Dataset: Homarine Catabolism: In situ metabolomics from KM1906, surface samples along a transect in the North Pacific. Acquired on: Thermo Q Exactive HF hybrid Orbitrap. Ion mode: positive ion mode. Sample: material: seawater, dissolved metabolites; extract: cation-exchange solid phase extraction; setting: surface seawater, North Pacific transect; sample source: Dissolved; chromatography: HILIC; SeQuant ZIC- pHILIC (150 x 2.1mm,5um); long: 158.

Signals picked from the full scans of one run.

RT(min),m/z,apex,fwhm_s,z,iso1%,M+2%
4.74,164.067,2.1e4,34,-,-,-
4.75,399.395,2.3e4,49,-,-,-
4.75,215.045,1.7e4,14,-,-,-
4.75,153.077,1.6e4,10,-,-,-
4.77,235.108,3.0e4,43,-,-,-
4.77,213.094,2.2e4,37,-,-,-
4.77,153.091,1.9e4,12,-,-,-
4.77,367.332,1.6e4,10,-,-,-
4.78,141.047,7.3e4,32,-,-,-
4.78,98.049,6.3e4,26,-,-,-
4.78,227.595,2.6e4,37,-,-,-
4.78,107.086,2.3e4,24,-,-,-
4.80,311.149,2.5e4,32,-,-,-
4.80,460.270,2.4e4,22,-,-,-
4.80,358.234,2.3e4,32,-,-,-
4.81,230.248,6.2e4,147,-,-,-
4.81,273.254,2.7e4,52,-,-,-
4.81,95.802,2.5e4,26,-,-,-
4.81,96.289,2.3e4,7,-,-,-
4.81,186.953,1.9e4,71,-,-,-
4.81,334.945,1.9e4,13,-,-,-
4.81,78.956,1.9e4,17,-,-,-
4.81,142.004,1.7e4,25,-,-,-
4.81,334.311,1.7e4,14,-,-,-
4.83,191.053,6.4e4,42,-,-,-
4.83,228.123,1.6e4,12,-,-,-
4.84,146.081,4.6e4,26,-,-,-
4.84,198.128,2.8e4,131,-,-,-
4.84,356.280,2.7e4,25,-,-,-
4.84,339.088,2.2e4,49,-,-,-
4.84,89.060,2.0e4,60,-,-,-
4.84,191.128,2.0e4,34,-,-,-
4.84,167.107,2.0e4,30,-,-,-
4.84,101.079,1.7e4,22,-,-,-
4.84,136.076,1.5e4,8,-,-,-
4.86,346.025,2.6e4,17,-,-,-
4.86,133.064,2.6e4,10,-,-,-
4.86,113.079,2.0e4,9,-,-,-
4.86,297.041,2.0e4,9,-,-,-
4.86,169.122,1.9e4,8,-,-,-
4.86,533.280,1.7e4,15,-,-,-
4.88,147.055,4.7e4,31,-,-,-
4.88,150.027,2.7e4,28,-,-,-
4.88,187.127,2.3e4,53,-,-,-
4.88,213.160,2.1e4,27,-,-,-
4.88,371.327,2.1e4,30,-,-,-
4.88,193.095,1.8e4,26,-,-,-
4.88,209.154,1.8e4,8,-,-,-
4.88,432.238,1.8e4,20,-,-,-
4.89,354.051,4.3e4,71,-,-,-
4.89,97.051,3.7e4,13,-,-,-
4.89,354.099,3.6e4,32,-,-,-
4.89,478.866,2.7e4,26,-,-,-
4.89,137.071,2.3e4,28,-,-,-
4.89,95.995,2.2e4,19,-,-,-
4.89,105.070,1.6e4,12,-,-,-
4.89,162.985,1.6e4,11,-,-,-
4.91,360.181,3.3e4,59,-,-,-
4.91,96.094,3.2e4,17,-,-,-
4.91,156.102,2.4e4,30,-,-,-
4.91,227.201,2.0e4,33,-,-,-
4.91,179.064,1.8e4,8,-,-,-
4.91,183.030,1.6e4,9,-,-,-
4.92,100.040,3.1e4,37,-,-,-
4.92,208.935,2.4e4,13,-,-,-
4.92,273.976,2.2e4,29,-,-,-
4.92,359.054,1.8e4,21,-,-,-
4.92,258.279,1.7e4,10,-,-,-
4.94,157.170,1.7e4,28,-,-,-
4.96,105.074,6.4e4,11,-,-,-
4.97,399.891,2.5e4,87,-,-,-
4.97,200.128,2.2e4,21,-,-,-
4.97,90.111,1.9e4,4,-,-,-
4.97,167.082,1.9e4,13,-,-,-
4.97,246.243,1.8e4,39,-,-,-
4.97,212.165,1.6e4,19,-,-,-
4.99,289.249,3.6e4,31,-,-,-
4.99,284.295,1.6e4,9,-,-,-
5.00,128.071,2.3e4,8,-,-,-
5.00,234.134,1.9e4,13,-,-,-
5.00,367.332,1.8e4,12,-,-,-
5.00,198.149,1.6e4,23,-,-,-
5.00,552.872,1.5e4,10,-,-,-
5.02,322.910,1.7e4,7,-,-,-
5.03,115.087,1.7e4,10,-,-,-
5.03,189.149,1.5e4,10,-,-,-
5.03,185.184,1.5e4,6,-,-,-
5.05,158.081,1.6e4,13,-,-,-
5.06,111.067,3.6e4,34,-,-,-
5.06,149.014,1.9e4,28,-,-,-
5.06,337.330,1.6e4,4,-,-,-
5.06,537.166,1.6e4,6,-,-,-
5.08,69.045,3.9e4,18,-,-,-
5.08,123.056,3.2e4,17,-,-,-
5.08,226.053,2.0e4,27,-,-,-
5.08,208.118,1.8e4,23,-,-,-
5.08,121.040,1.7e4,15,-,-,-
5.09,219.048,1.7e4,6,-,-,-
5.11,106.066,2.3e4,8,-,-,-
5.11,97.065,1.6e4,9,-,-,-
